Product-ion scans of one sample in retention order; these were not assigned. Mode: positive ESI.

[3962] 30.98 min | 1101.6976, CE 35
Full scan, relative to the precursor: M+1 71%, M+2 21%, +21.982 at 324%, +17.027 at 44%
(339.281 5), (485.243 15), (486.238 10), (514.348 4), (536.259 3), (607.222 10), (632.307 5), (647.234 20), (648.322 4), (665.251 100), (666.318 27), (745.277 5), (834.347 3), (859.397 4), (891.522 5), (892.389 13), (893.373 4), (1043.362 36), (1044.473 9), (1083.528 25), (1084.501 9)

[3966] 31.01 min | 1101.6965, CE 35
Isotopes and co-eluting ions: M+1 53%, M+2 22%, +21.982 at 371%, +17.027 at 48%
(339.177 6), (485.205 10), (486.260 9), (504.347 4), (536.123 3), (598.211 3), (607.346 9), (632.254 4), (647.243 21), (648.183 7), (665.199 100), (666.361 26), (834.260 5), (859.437 4), (891.759 4), (892.410 11), (893.334 4), (1043.448 30), (1044.422 11), (1083.557 19), (1084.647 11)

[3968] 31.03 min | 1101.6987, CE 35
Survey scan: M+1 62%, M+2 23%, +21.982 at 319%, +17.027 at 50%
(339.050 5), (485.296 14), (486.211 10), (504.267 4), (607.219 9), (632.227 5), (647.265 21), (648.263 6), (665.261 100), (666.351 23), (745.194 5), (834.312 5), (859.423 5), (891.552 6), (892.410 14), (893.415 3), (988.434 4), (1043.434 30), (1044.441 9), (1083.599 22), (1084.670 11)

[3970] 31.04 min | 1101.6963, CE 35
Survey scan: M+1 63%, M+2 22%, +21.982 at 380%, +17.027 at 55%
(339.217 7), (391.117 4), (485.301 13), (486.281 12), (504.307 5), (607.269 11), (632.288 5), (647.306 22), (648.255 8), (665.238 100), (666.306 30), (745.263 4), (834.354 6), (859.407 5), (891.450 8), (892.458 15), (970.450 3), (1042.854 4), (1043.472 34), (1044.563 12), (1083.521 22), (1084.668 15)

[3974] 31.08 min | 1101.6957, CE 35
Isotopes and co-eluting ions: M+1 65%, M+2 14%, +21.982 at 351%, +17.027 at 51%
(339.133 4), (485.247 15), (486.217 8), (504.207 4), (536.112 3), (607.384 8), (632.287 4), (647.260 25), (648.343 7), (665.278 100), (666.313 28), (745.311 4), (834.186 3), (859.399 3), (891.544 5), (892.435 15), (1043.331 31), (1044.409 10), (1083.545 24), (1084.692 11)

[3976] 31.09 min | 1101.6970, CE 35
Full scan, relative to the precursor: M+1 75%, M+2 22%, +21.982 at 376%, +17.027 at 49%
(339.153 6), (391.208 3), (485.245 10), (486.211 11), (514.242 3), (607.225 6), (632.284 4), (647.259 18), (648.435 4), (665.315 100), (666.374 31), (745.261 5), (834.309 6), (859.258 4), (892.308 12), (893.357 4), (1043.293 32), (1044.393 10), (1083.555 17), (1084.613 12)

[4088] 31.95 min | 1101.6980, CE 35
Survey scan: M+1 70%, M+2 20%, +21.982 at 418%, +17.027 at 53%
(339.247 3), (485.236 15), (486.359 11), (504.263 3), (536.166 3), (607.242 9), (632.221 5), (647.242 17), (648.227 9), (665.288 100), (666.381 23), (745.391 3), (834.391 6), (859.561 6), (891.452 4), (892.381 14), (893.390 4), (988.589 5), (1043.460 34), (1044.445 9), (1083.576 26), (1084.670 12)

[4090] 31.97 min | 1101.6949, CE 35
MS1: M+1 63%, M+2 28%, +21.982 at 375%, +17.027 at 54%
(339.099 5), (485.273 11), (486.258 10), (504.267 4), (607.270 10), (632.304 4), (647.263 18), (648.313 6), (665.274 100), (666.362 23), (745.285 3), (834.444 5), (859.444 4), (891.658 4), (892.405 12), (1043.464 31), (1044.453 5), (1083.561 23), (1084.675 11)

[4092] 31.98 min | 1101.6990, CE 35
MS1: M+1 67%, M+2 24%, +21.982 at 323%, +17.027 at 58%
(339.259 5), (391.349 4), (485.261 13), (486.224 11), (504.179 4), (514.185 4), (607.224 11), (632.326 4), (647.211 26), (648.347 7), (665.290 100), (666.321 30), (745.395 4), (834.448 4), (859.459 4), (891.598 8), (892.326 12), (971.508 4), (1043.303 37), (1044.497 7), (1083.561 20), (1084.675 13)

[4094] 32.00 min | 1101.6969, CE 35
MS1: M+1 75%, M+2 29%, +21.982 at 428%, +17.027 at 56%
(339.212 6), (357.330 3), (485.263 14), (486.330 11), (514.253 3), (607.315 8), (632.329 6), (637.300 3), (647.210 20), (648.277 7), (665.325 100), (666.357 27), (745.371 4), (834.517 3), (859.252 7), (891.665 8), (892.416 11), (970.493 3), (1043.448 35), (1044.462 8), (1083.599 25), (1084.743 14)

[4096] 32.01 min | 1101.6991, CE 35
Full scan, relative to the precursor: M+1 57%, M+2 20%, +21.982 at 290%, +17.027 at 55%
(339.245 4), (391.260 4), (485.291 10), (486.204 9), (504.268 4), (607.231 8), (647.282 17), (648.309 6), (665.289 100), (666.323 27), (745.336 5), (834.290 4), (891.318 4), (892.360 11), (970.498 4), (988.714 3), (1043.389 34), (1044.399 9), (1083.598 24), (1084.641 12)

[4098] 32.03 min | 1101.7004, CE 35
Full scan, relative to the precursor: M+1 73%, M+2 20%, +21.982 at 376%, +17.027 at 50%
(339.242 5), (391.282 3), (485.270 13), (486.279 9), (504.234 3), (598.254 4), (607.305 10), (647.297 17), (648.209 7), (665.253 100), (666.257 26), (834.249 4), (891.449 4), (892.432 13), (970.427 4), (1043.430 33), (1044.441 9), (1083.605 25), (1084.657 10)

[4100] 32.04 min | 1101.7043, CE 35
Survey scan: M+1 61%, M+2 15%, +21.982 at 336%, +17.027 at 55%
(339.274 5), (485.415 16), (486.378 9), (504.389 4), (598.292 4), (607.276 10), (632.273 4), (647.257 24), (648.344 5), (665.250 100), (666.342 37), (745.275 5), (859.457 5), (891.445 4), (892.318 13), (970.516 5), (988.381 4), (1043.432 39), (1044.407 12), (1083.541 23), (1084.661 14)

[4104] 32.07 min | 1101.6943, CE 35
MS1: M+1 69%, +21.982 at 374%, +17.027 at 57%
(339.266 5), (485.324 10), (486.285 12), (504.327 4), (536.211 5), (607.249 12), (608.290 3), (632.312 4), (647.289 18), (648.299 7), (665.223 100), (666.255 27), (745.127 4), (834.380 4), (891.612 4), (892.377 13), (1043.478 29), (1044.621 6), (1083.531 23), (1084.697 12)

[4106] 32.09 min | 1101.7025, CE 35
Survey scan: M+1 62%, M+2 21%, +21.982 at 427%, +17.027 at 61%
(339.233 6), (391.201 3), (485.254 14), (486.264 9), (504.390 4), (607.272 7), (632.284 4), (647.215 22), (648.202 6), (665.229 100), (666.358 22), (745.303 3), (834.375 3), (859.399 3), (891.493 7), (892.395 9), (970.522 3), (1043.385 31), (1044.432 7), (1083.567 18), (1084.468 12)

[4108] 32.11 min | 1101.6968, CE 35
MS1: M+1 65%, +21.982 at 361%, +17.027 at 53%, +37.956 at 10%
(339.162 4), (485.255 11), (486.201 9), (504.271 3), (607.354 9), (632.257 5), (647.261 18), (648.223 6), (665.249 100), (666.255 24), (834.244 4), (859.443 4), (891.383 6), (892.321 15), (1043.401 30), (1044.473 6), (1083.615 21), (1084.493 11)

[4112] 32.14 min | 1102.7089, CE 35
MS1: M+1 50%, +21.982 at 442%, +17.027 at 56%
(339.094 5), (485.281 13), (486.204 12), (504.266 5), (535.767 4), (607.236 9), (632.315 4), (647.221 19), (648.326 10), (665.275 100), (666.214 34), (667.279 5), (746.204 6), (834.355 4), (892.357 18), (893.299 7), (988.534 4), (1043.398 35), (1044.432 19), (1083.593 21), (1084.576 11), (1085.732 6)

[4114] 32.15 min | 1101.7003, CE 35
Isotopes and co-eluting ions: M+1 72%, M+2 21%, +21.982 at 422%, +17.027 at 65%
(339.240 5), (485.238 12), (486.208 9), (504.290 4), (514.255 4), (607.249 7), (632.158 5), (647.249 17), (648.261 6), (665.250 100), (666.376 26), (745.382 4), (834.362 3), (859.486 5), (891.366 3), (892.434 15), (1043.402 31), (1044.429 8), (1083.548 24), (1084.647 11)

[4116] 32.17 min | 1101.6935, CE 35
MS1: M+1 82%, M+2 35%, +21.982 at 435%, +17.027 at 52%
(339.181 5), (485.255 12), (486.191 10), (504.283 4), (607.273 9), (632.351 4), (647.302 20), (648.371 7), (665.276 100), (666.256 23), (834.440 3), (859.258 4), (891.520 5), (892.374 13), (1043.368 36), (1044.380 5), (1083.615 23), (1084.618 6)

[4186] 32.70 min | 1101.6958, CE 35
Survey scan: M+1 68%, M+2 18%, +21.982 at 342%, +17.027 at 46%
(339.291 4), (485.260 13), (486.271 11), (504.263 4), (607.265 8), (632.402 3), (647.242 21), (648.403 7), (665.241 100), (666.366 26), (834.304 3), (891.445 5), (892.341 12), (893.487 4), (1043.332 31), (1044.526 8), (1083.455 20), (1084.609 13)

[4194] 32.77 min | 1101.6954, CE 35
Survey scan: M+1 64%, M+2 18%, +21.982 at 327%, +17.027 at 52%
(339.192 4), (485.217 9), (486.189 13), (504.295 5), (536.215 3), (607.252 10), (632.380 4), (647.252 17), (648.391 5), (665.238 100), (666.237 26), (745.456 4), (859.389 5), (892.414 11), (1043.400 33), (1044.432 8), (1083.493 25), (1084.494 14)

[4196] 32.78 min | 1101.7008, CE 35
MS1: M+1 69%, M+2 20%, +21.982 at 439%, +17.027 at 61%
(339.180 6), (485.228 13), (486.168 7), (504.161 5), (536.155 3), (607.278 9), (632.215 4), (647.258 22), (648.375 6), (665.257 100), (666.292 25), (745.363 4), (834.343 3), (859.501 4), (891.490 6), (892.377 12), (893.486 4), (970.426 3), (1043.397 34), (1044.532 5), (1083.600 20), (1084.704 12)

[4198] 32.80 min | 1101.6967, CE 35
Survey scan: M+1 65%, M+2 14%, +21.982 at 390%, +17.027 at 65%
(339.277 6), (485.260 18), (486.221 10), (504.216 5), (607.327 13), (632.377 6), (647.275 21), (648.395 10), (665.261 100), (666.317 35), (745.600 3), (834.328 8), (859.177 3), (891.421 6), (892.391 16), (893.287 4), (988.376 3), (1043.432 33), (1044.471 10), (1083.586 25), (1084.726 15)

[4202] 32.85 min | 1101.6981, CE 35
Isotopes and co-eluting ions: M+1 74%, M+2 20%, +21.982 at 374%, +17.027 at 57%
(339.221 5), (391.263 4), (485.298 13), (486.305 9), (504.206 4), (536.243 5), (607.257 9), (632.287 5), (647.338 27), (648.354 7), (665.239 100), (666.266 28), (745.469 5), (834.436 6), (874.124 3), (891.278 6), (892.279 17), (893.138 3), (1043.355 33), (1044.520 7), (1083.539 25), (1084.543 11)

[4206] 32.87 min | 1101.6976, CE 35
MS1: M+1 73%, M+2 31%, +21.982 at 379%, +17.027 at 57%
(339.170 5), (485.288 11), (486.306 10), (504.283 4), (536.265 4), (607.248 8), (632.285 4), (647.227 21), (648.404 7), (665.263 100), (666.325 25), (834.527 4), (891.450 4), (892.282 12), (893.157 3), (1043.394 35), (1044.416 8), (1083.622 25), (1084.704 11)

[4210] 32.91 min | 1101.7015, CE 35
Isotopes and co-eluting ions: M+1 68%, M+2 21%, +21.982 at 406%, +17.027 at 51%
(339.100 9), (456.279 3), (485.249 12), (486.374 7), (504.221 4), (536.249 4), (607.117 7), (632.234 7), (647.210 23), (648.342 7), (664.625 6), (665.265 100), (666.332 32), (834.452 4), (859.285 4), (891.343 5), (892.297 11), (893.361 5), (1043.422 36), (1044.508 10), (1083.592 22), (1084.639 16)

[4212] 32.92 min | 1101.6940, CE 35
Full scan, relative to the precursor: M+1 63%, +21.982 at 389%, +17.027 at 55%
(339.316 6), (485.278 12), (486.301 14), (504.337 4), (514.269 4), (607.380 12), (608.348 4), (632.279 5), (647.260 27), (648.337 9), (665.261 100), (666.234 34), (834.338 3), (859.361 3), (891.413 4), (892.401 15), (893.378 4), (988.538 5), (1043.421 43), (1044.532 11), (1083.563 21), (1084.568 11)

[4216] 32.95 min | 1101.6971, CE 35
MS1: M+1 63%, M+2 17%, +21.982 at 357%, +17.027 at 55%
(339.132 7), (485.378 15), (486.332 8), (536.292 5), (607.264 8), (632.349 4), (647.283 21), (648.343 7), (665.279 100), (666.418 23), (745.281 4), (834.517 4), (859.494 3), (891.486 6), (892.419 17), (1043.400 34), (1044.555 9), (1083.597 21), (1084.682 13)

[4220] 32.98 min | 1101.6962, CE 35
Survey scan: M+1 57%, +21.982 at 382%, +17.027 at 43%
(339.257 5), (485.246 14), (486.190 10), (504.290 4), (607.290 7), (632.354 5), (647.315 18), (648.297 7), (665.239 100), (666.326 24), (834.358 5), (859.369 4), (891.392 3), (892.430 12), (1043.463 37), (1044.491 8), (1083.524 25), (1084.677 10)

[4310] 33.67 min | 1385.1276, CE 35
(614.308 31), (870.395 21), (914.955 37), (955.713 23), (1020.095 18), (1069.691 61), (1123.811 18), (1147.334 46), (1149.082 19), (1157.635 20), (1287.847 27), (1294.550 24), (1316.549 18), (1322.380 21), (1337.786 18), (1339.527 62), (1347.144 30), (1356.304 17), (1361.664 36), (1366.057 100), (1367.080 34), (1372.235 24)

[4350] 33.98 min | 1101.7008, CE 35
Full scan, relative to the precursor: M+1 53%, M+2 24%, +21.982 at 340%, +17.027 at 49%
(339.193 4), (485.223 12), (486.202 10), (504.315 6), (514.215 4), (607.249 11), (632.333 3), (647.287 21), (648.337 8), (665.226 100), (666.297 33), (745.262 3), (834.238 8), (874.323 4), (891.758 7), (892.500 11), (920.069 3), (1043.427 29), (1044.495 9), (1073.570 3), (1083.557 21), (1084.607 12)

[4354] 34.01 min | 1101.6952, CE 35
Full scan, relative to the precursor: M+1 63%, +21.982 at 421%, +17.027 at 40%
(339.271 7), (485.337 12), (486.265 7), (504.142 4), (514.255 5), (536.162 4), (607.290 13), (632.264 3), (647.243 19), (648.319 7), (665.302 100), (666.269 26), (745.306 5), (834.478 5), (859.449 5), (891.295 4), (892.339 14), (893.340 4), (1043.486 32), (1044.565 6), (1083.545 25), (1084.628 12)

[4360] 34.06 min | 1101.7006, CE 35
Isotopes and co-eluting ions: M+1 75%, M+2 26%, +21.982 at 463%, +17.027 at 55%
(339.286 5), (485.286 9), (486.205 10), (504.264 6), (514.339 3), (607.266 9), (632.294 4), (647.271 22), (648.357 10), (665.207 100), (666.311 27), (745.345 4), (834.383 3), (859.454 3), (891.437 5), (892.375 9), (1043.442 27), (1044.576 8), (1083.499 22), (1084.499 12)

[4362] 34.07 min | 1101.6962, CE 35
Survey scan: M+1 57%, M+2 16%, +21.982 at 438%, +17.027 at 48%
(485.231 12), (486.149 13), (487.245 3), (504.192 5), (514.262 5), (536.088 4), (607.240 9), (632.371 5), (647.258 25), (648.404 9), (665.255 100), (666.214 30), (745.279 5), (834.407 5), (859.339 4), (892.346 14), (970.364 4), (988.241 3), (1043.406 37), (1044.551 8), (1083.545 27), (1084.553 10)

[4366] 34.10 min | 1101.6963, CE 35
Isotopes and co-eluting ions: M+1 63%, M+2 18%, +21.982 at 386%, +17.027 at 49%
(339.288 5), (391.210 5), (485.230 14), (486.172 9), (504.290 4), (607.206 11), (632.361 4), (647.299 25), (648.296 9), (665.249 100), (666.319 26), (745.344 4), (834.371 4), (859.286 5), (891.591 5), (892.439 11), (988.469 4), (1043.448 34), (1044.440 9), (1083.043 4), (1083.659 23), (1084.547 9)

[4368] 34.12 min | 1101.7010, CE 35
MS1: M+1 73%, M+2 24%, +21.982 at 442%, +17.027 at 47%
(339.115 4), (485.243 11), (486.235 14), (536.313 3), (607.264 9), (608.289 4), (632.214 5), (647.278 24), (648.339 6), (665.216 100), (666.286 28), (745.376 4), (834.366 6), (859.469 5), (891.349 4), (892.350 11), (893.270 3), (1043.394 34), (1044.397 9), (1083.664 23), (1084.615 17)

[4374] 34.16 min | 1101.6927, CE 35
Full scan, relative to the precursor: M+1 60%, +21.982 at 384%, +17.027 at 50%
(339.177 5), (391.219 3), (485.294 17), (486.247 8), (504.237 4), (536.155 4), (607.306 8), (632.363 6), (647.319 20), (648.327 8), (665.289 100), (666.234 26), (745.249 3), (859.410 3), (891.556 5), (892.405 12), (1043.387 37), (1044.338 7), (1077.306 4), (1083.590 25), (1084.604 11)

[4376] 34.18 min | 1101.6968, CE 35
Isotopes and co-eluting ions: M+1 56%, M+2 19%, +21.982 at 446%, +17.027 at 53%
(339.166 5), (485.278 11), (486.236 10), (504.183 6), (514.275 4), (607.346 9), (632.222 4), (647.337 24), (648.277 8), (665.262 100), (666.316 25), (859.247 5), (891.702 7), (892.467 14), (1043.364 36), (1044.590 9), (1083.540 20), (1084.696 11)

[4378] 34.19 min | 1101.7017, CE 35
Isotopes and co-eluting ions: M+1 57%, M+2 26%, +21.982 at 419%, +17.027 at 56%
(339.244 6), (485.341 12), (486.318 8), (504.226 4), (536.186 3), (607.295 9), (647.212 20), (648.169 4), (665.284 100), (666.297 24), (745.401 4), (834.284 6), (859.517 4), (891.503 8), (892.386 12), (1043.399 32), (1044.405 10), (1083.589 23), (1084.568 9)

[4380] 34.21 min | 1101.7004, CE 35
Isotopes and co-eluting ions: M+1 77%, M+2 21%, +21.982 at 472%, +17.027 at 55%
(339.141 6), (485.293 12), (486.221 10), (504.143 6), (607.308 9), (632.261 3), (647.297 19), (648.328 8), (665.254 100), (666.338 27), (745.237 4), (834.285 4), (891.384 5), (892.388 16), (973.253 4), (1043.370 37), (1044.541 10), (1083.526 20), (1084.581 11)

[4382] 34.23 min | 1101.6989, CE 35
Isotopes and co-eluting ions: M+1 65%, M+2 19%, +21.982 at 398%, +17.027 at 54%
(339.189 5), (485.323 10), (486.212 13), (504.223 5), (536.265 4), (607.430 8), (632.188 3), (647.288 23), (648.394 9), (665.262 100), (666.303 25), (745.360 4), (834.356 5), (859.489 5), (891.565 5), (892.398 11), (988.476 4), (1043.380 36), (1044.402 7), (1083.560 23), (1084.637 12)

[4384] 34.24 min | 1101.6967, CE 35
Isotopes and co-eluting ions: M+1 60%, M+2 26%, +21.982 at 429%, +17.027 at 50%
(339.238 7), (485.228 12), (486.241 12), (504.186 4), (514.148 4), (598.236 3), (607.294 12), (632.208 3), (647.254 20), (648.221 6), (665.267 100), (666.332 27), (745.210 4), (834.346 4), (859.381 3), (891.369 6), (892.360 14), (988.466 4), (1043.371 36), (1044.470 10), (1083.693 20), (1084.745 11)

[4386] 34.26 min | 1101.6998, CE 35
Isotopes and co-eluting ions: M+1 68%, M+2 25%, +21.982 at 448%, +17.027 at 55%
(339.185 5), (485.233 13), (486.211 7), (504.371 3), (607.249 7), (632.256 4), (647.237 22), (648.408 7), (665.237 100), (666.292 28), (745.238 3), (746.371 4), (834.381 4), (859.331 5), (891.505 6), (892.453 15), (893.377 3), (988.512 3), (1043.461 33), (1044.459 7), (1083.560 22), (1084.620 11)

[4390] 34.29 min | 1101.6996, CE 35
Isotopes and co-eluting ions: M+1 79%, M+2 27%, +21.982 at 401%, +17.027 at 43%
(339.162 5), (485.228 12), (486.248 8), (504.294 4), (607.135 7), (632.412 5), (647.323 20), (648.273 7), (665.240 100), (666.234 22), (745.370 3), (834.371 4), (859.508 5), (891.389 5), (892.450 14), (1043.361 35), (1044.442 7), (1083.539 25), (1084.462 13)

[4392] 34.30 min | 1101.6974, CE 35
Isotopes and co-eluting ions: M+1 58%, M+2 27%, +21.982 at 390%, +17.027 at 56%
(339.079 4), (391.180 4), (485.333 11), (486.390 7), (504.156 3), (514.296 4), (607.389 8), (632.356 3), (647.299 20), (648.322 7), (665.266 100), (666.363 23), (745.406 4), (834.379 4), (859.277 4), (891.376 4), (892.399 13), (1043.400 28), (1044.541 9), (1083.597 17), (1084.668 11)

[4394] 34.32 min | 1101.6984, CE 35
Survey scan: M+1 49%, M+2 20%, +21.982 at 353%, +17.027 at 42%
(339.132 6), (485.287 13), (486.327 8), (504.220 5), (536.189 3), (607.293 10), (647.230 24), (648.360 6), (665.310 100), (666.420 27), (834.555 3), (859.351 3), (891.277 3), (892.378 12), (988.411 4), (1043.404 34), (1044.544 10), (1083.553 23), (1084.699 10)

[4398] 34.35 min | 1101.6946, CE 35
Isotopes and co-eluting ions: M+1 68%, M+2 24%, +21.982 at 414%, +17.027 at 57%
(339.246 7), (391.136 5), (485.300 15), (486.378 8), (504.318 4), (514.305 4), (536.265 3), (607.305 11), (632.358 5), (647.261 19), (648.400 7), (665.230 100), (666.333 35), (834.454 3), (859.257 3), (891.401 4), (892.339 15), (893.487 4), (1043.440 33), (1044.543 11), (1083.514 25), (1084.607 14)

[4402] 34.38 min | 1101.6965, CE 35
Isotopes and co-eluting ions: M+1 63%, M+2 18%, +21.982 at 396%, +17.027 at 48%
(339.173 6), (485.270 13), (486.236 8), (504.348 3), (514.239 4), (598.391 3), (607.334 8), (632.368 5), (647.288 21), (648.332 7), (665.218 100), (666.247 18), (745.411 3), (834.345 6), (892.373 15), (1043.440 29), (1044.638 6), (1083.022 5), (1083.668 16), (1084.745 10), (1086.332 3)

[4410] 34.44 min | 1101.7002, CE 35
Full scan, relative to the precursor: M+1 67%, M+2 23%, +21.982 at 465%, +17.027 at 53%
(339.277 5), (391.298 3), (485.236 10), (486.237 7), (504.258 4), (514.233 3), (536.222 3), (607.392 13), (647.203 16), (648.354 5), (665.264 100), (666.344 23), (859.456 4), (891.380 5), (892.324 11), (988.374 3), (1043.386 31), (1044.461 7), (1049.686 5), (1082.996 3), (1083.617 17), (1084.618 9)

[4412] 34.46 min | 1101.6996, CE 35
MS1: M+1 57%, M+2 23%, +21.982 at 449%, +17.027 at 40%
(339.258 5), (485.209 10), (486.250 9), (504.340 4), (536.168 3), (607.351 12), (632.337 5), (647.342 20), (648.308 9), (665.227 100), (666.339 28), (834.291 7), (861.209 4), (891.397 4), (892.428 14), (970.638 3), (1043.468 30), (1044.558 8), (1074.356 4), (1083.000 4), (1083.614 19), (1084.653 13)

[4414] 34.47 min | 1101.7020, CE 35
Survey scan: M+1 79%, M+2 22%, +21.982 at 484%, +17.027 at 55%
(339.101 6), (391.314 4), (485.215 12), (486.314 10), (504.249 5), (607.435 9), (632.374 3), (647.258 25), (648.378 9), (665.295 100), (666.288 27), (834.201 5), (859.477 5), (891.430 5), (892.397 15), (1043.439 35), (1044.577 7), (1083.574 27), (1084.612 12)

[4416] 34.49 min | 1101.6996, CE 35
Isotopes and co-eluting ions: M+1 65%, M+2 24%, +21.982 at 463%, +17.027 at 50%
(339.242 5), (485.200 13), (486.272 11), (504.153 5), (514.292 4), (598.233 3), (607.387 10), (632.272 6), (647.282 23), (648.324 6), (665.228 100), (666.236 32), (745.304 7), (834.331 4), (891.435 5), (892.359 15), (1043.411 36), (1044.599 7), (1083.625 29), (1084.685 14)

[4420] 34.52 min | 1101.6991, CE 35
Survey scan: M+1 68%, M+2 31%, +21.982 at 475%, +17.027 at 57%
(339.190 5), (485.276 13), (486.362 7), (536.240 5), (598.510 5), (607.200 11), (632.267 4), (647.233 23), (648.255 4), (665.224 100), (666.291 21), (745.460 4), (834.356 4), (859.528 5), (891.418 4), (892.272 12), (1043.458 34), (1044.480 7), (1083.541 25), (1084.575 10)

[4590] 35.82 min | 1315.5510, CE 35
(512.659 9), (596.453 18), (609.172 10), (620.175 12), (884.036 23), (929.247 12), (1044.952 14), (1058.763 11), (1067.762 9), (1078.101 37), (1110.272 22), (1118.199 15), (1125.582 9), (1178.399 12), (1182.885 37), (1211.922 9), (1236.813 100), (1266.498 13), (1268.904 12), (1271.840 15), (1286.617 27), (1295.737 13)

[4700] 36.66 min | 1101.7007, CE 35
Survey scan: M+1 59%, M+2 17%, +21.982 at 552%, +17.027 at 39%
(339.170 7), (485.297 14), (486.327 10), (504.257 3), (536.380 4), (607.293 9), (608.299 3), (632.222 3), (647.283 23), (648.337 9), (665.274 100), (666.274 30), (891.423 5), (892.456 17), (984.072 3), (1043.438 34), (1044.514 9), (1083.488 28), (1084.564 14)

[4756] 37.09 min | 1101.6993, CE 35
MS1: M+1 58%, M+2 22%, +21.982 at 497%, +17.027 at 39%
(339.102 6), (485.350 10), (486.256 11), (504.234 4), (514.284 3), (598.427 3), (607.278 9), (632.203 6), (647.248 23), (648.306 7), (665.278 100), (666.261 26), (745.450 3), (834.392 5), (859.289 4), (891.555 7), (892.401 13), (970.482 3), (1043.387 31), (1044.435 8), (1083.519 26), (1084.577 13)

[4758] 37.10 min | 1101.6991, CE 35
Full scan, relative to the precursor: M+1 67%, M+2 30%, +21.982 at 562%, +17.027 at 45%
(339.360 5), (485.350 14), (486.309 9), (504.168 4), (514.266 3), (607.262 8), (632.303 5), (647.265 24), (648.334 7), (665.284 100), (666.359 26), (745.290 4), (834.404 3), (859.374 4), (891.260 5), (892.348 17), (893.452 3), (988.460 4), (1043.424 36), (1044.475 6), (1083.567 22), (1084.662 11)

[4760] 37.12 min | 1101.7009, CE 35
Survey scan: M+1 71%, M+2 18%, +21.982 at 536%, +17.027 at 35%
(339.262 4), (485.294 13), (486.203 10), (607.249 12), (608.377 4), (632.298 7), (647.279 21), (648.252 5), (665.267 100), (666.332 23), (834.204 5), (859.283 4), (891.432 4), (892.271 12), (893.346 4), (1043.452 35), (1044.547 8), (1083.521 29), (1084.668 13)

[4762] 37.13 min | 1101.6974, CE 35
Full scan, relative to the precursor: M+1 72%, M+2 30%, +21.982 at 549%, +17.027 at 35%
(339.237 7), (391.189 5), (485.152 9), (486.301 9), (504.242 5), (536.097 7), (607.365 8), (632.396 5), (647.260 17), (648.321 7), (665.238 100), (666.216 24), (745.256 5), (834.469 7), (859.456 5), (891.344 6), (892.293 11), (950.051 5), (1043.380 26), (1044.456 8), (1083.514 21), (1084.561 14)

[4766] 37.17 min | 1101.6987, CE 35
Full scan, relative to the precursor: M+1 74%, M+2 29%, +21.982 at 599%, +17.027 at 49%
(339.194 6), (485.196 18), (486.269 9), (504.422 5), (536.370 3), (607.327 7), (632.361 3), (647.314 20), (648.451 5), (665.246 100), (666.255 26), (745.073 4), (834.349 5), (859.365 6), (891.603 6), (892.452 12), (1043.442 34), (1044.466 11), (1083.569 27), (1084.671 10)

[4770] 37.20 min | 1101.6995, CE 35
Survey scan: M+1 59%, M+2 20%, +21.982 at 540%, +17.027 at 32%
(339.166 6), (391.295 4), (485.283 14), (486.226 11), (504.273 4), (514.133 4), (536.220 4), (607.351 13), (632.216 6), (647.203 22), (648.289 10), (665.228 100), (666.248 32), (745.325 5), (834.196 6), (859.462 4), (891.347 5), (892.366 14), (1043.405 38), (1044.505 9), (1083.563 23), (1084.483 9)

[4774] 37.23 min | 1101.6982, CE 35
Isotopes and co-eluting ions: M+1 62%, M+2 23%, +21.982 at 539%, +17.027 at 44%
(339.155 5), (485.268 11), (486.246 11), (598.361 4), (607.221 10), (608.401 3), (647.212 21), (648.247 6), (665.256 100), (666.294 38), (667.344 4), (745.333 3), (834.428 5), (859.390 5), (891.453 5), (892.371 18), (893.443 7), (1043.376 31), (1044.369 21), (1083.527 23), (1084.503 15), (1085.665 5)

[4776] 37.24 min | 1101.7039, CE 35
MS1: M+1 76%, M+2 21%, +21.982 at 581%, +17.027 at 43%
(339.180 4), (485.272 15), (486.326 9), (504.337 3), (536.350 3), (607.348 9), (647.309 23), (648.221 6), (665.246 100), (666.374 20), (834.074 6), (859.213 4), (891.484 4), (892.352 11), (970.603 4), (988.523 5), (1043.395 36), (1044.562 5), (1083.559 26), (1084.601 10)

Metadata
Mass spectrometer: LTQ-FT (Thermo Fisher Scientific)
This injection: blank or medium control
Data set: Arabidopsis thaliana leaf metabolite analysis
